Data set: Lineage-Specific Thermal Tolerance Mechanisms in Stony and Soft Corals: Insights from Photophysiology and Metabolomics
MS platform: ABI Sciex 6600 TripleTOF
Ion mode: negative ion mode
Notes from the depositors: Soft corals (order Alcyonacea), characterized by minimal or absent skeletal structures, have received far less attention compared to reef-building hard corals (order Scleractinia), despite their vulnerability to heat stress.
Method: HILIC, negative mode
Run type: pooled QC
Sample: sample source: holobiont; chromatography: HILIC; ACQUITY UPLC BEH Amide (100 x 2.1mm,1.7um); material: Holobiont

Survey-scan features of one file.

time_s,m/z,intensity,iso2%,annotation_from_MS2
361,950.928,1.3e5,-,
361,668.977,1.2e5,-,
361,961.048,1.2e5,-,
361,803.961,1.0e5,-,
361,709.979,8.9e4,-,
361,627.974,8.3e4,-,
361,1172.975,8.1e4,14,
361,856.943,6.6e4,-,
361,639.954,6.3e4,-,
361,688.972,6.3e4,-,
361,774.943,6.2e4,-,
361,1043.052,6.2e4,-,
361,1149.015,6.0e4,11,
361,815.941,6.0e4,-,
361,832.982,5.0e4,-,
361,141.017,2.8e6,1,
361,305.024,2.0e6,2,
361,387.026,1.8e6,3,
361,223.020,9.9e5,-,
361,715.039,7.1e5,6,
361,844.964,2.5e5,6,
361,879.045,1.9e5,6,
361,1067.011,1.2e5,9,
361,1032.931,1.2e5,7,
361,591.022,1.1e5,5,
361,966.959,9.4e4,12,
361,750.979,7.9e4,-,
361,1114.935,7.6e4,11,
361,791.981,7.2e4,-,
361,1196.935,5.6e4,-,
362,509.021,3.1e5,-,
362,614.985,2.8e5,5,
362,696.988,2.6e5,7,
362,411.989,7.0e4,-,
362,532.982,2.0e5,-,
363,598.953,1.3e5,-,
364,246.981,2.5e5,-,
364,368.976,1.3e5,-,
364,434.947,8.5e4,-,
364,516.950,8.2e4,-,
364,99.006,4.9e4,-,
364,556.943,4.5e4,-,
364,352.945,6.8e4,-,
365,270.942,6.2e4,-,
365,204.970,6.0e4,-,
366,188.939,5.4e4,-,
369,145.062,7.0e4,1,
376,487.178,6.2e4,-,
380,267.072,5.4e4,2,C9H15O9-
382,146.046,5.2e4,-,glutamic acid; C5H9NO4 [M-H]-
383,179.056,5.3e4,2,
409,772.339,1.2e5,-,
411,96.961,7.0e5,-,
411,194.927,1.5e5,-,
411,79.958,4.9e4,-,
415,238.892,8.7e5,2,
472,515.164,1.6e5,5,
478,318.858,6.6e4,-,
485,201.026,4.9e4,18,
